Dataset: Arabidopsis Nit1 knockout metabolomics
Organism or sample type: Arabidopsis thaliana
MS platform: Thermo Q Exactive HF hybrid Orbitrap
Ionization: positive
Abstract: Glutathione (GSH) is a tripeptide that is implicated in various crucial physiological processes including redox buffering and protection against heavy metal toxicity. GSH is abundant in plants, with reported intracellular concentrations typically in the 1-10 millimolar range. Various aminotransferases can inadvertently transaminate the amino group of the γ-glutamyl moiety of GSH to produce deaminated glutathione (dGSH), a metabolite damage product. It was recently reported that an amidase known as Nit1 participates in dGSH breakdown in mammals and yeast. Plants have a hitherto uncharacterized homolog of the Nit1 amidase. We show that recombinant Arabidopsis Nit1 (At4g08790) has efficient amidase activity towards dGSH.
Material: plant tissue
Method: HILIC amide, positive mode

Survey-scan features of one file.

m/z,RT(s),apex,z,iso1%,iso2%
427.173,189,9.3e5,1,24,-
120.084,189,2.9e6,-,-,-
241.144,189,2.1e6,1,15,-
74.097,189,1.2e6,-,-,-
127.039,189,8.2e5,-,-,-
129.102,190,2.5e6,-,-,-
124.087,190,1.3e6,-,-,-
165.128,190,2.2e6,1,11,-
346.077,190,2.0e6,-,-,-
224.077,190,1.6e6,-,-,-
85.029,190,1.3e6,-,-,-
286.274,190,4.7e6,1,17,-
144.113,190,1.3e6,-,-,-
268.264,190,1.2e6,1,25,-
132.102,191,1.2e6,-,-,-
210.097,191,1.1e6,-,-,-
175.060,192,4.0e6,1,8,-
95.086,192,3.5e6,-,-,-
135.117,192,3.3e6,-,-,-
223.133,192,2.3e6,1,18,-
119.053,192,2.1e6,-,-,-
242.087,192,1.8e6,-,-,-
284.113,192,1.4e6,1,15,-
193.086,192,1.2e6,-,-,-
179.143,192,1.1e6,-,-,-
176.038,192,1.1e6,-,-,-
369.191,192,9.9e5,-,-,-
426.176,192,9.1e5,-,-,-
412.121,192,8.8e5,-,-,-
189.040,192,8.1e5,-,-,-
369.118,192,5.4e6,1,22,-
99.092,192,3.0e6,-,-,-
373.129,192,1.6e6,-,-,-
198.088,192,1.5e6,-,-,-
340.052,192,1.4e6,-,-,-
106.050,192,1.0e6,-,-,-
100.112,193,2.1e6,-,-,-
95.086,194,2.4e6,-,-,-
130.065,194,1.1e6,-,-,-
174.103,194,6.4e6,1,10,-
486.307,194,3.8e6,1,30,-
83.086,194,2.9e6,-,-,-
486.234,195,3.8e6,1,28,5
133.032,195,2.2e6,-,-,-
319.223,195,1.5e6,1,17,-
88.087,196,1.3e6,-,-,-
83.060,196,2.9e6,-,-,-
200.092,196,2.5e6,1,10,-
100.039,196,8.4e5,-,-,-
151.042,197,6.3e6,1,5,5
418.208,197,2.7e6,1,23,-
69.045,197,3.2e6,-,-,-
100.076,199,7.0e6,-,-,-
191.143,199,5.7e6,1,13,-
227.164,199,4.2e6,1,16,-
355.103,199,4.1e6,1,22,-
193.050,199,3.4e6,1,11,-
88.076,199,3.4e6,-,-,-
184.097,199,2.0e6,1,7,-
371.207,199,1.9e6,1,23,-
225.086,199,1.9e6,-,-,-
221.116,199,1.5e6,-,-,-
90.055,199,1.2e6,-,-,-
109.101,199,1.1e6,-,-,-
389.218,199,1.0e6,1,13,-
202.108,200,5.7e6,1,11,-
129.102,200,5.1e6,1,7,-
133.101,200,1.1e6,-,-,-
173.133,200,1.0e6,-,-,-
225.089,200,2.0e6,-,-,-
85.076,200,1.7e6,-,-,-
207.077,200,1.1e6,-,-,-
780.554,201,1.1e6,-,-,-
95.086,202,4.7e6,-,-,-
119.049,202,1.4e6,-,-,-
175.039,202,3.9e6,1,11,-
432.187,202,3.4e6,1,25,-
88.076,202,3.3e6,-,-,-
409.111,202,2.9e6,1,23,-
147.044,202,2.6e6,-,-,-
364.088,202,2.6e6,1,17,-
139.075,202,1.7e6,1,10,-
150.059,202,1.6e6,-,-,-
86.060,202,1.4e6,-,-,-
347.061,202,1.1e6,-,-,-
386.121,203,4.5e6,-,-,-
795.232,203,9.8e5,1,43,-
97.029,203,9.3e5,-,-,-
149.096,205,6.2e6,1,15,-
91.054,205,2.4e6,-,-,-
92.037,205,1.2e6,-,-,-
372.129,205,9.1e5,-,-,-
328.197,206,6.0e6,1,14,-
163.112,206,5.8e6,1,12,-
161.133,206,5.6e6,-,-,-
425.158,206,5.0e6,-,-,-
445.255,206,4.9e6,1,25,-
432.260,206,3.1e6,1,24,-
119.086,206,3.0e6,1,11,-
123.081,206,3.0e6,1,10,-
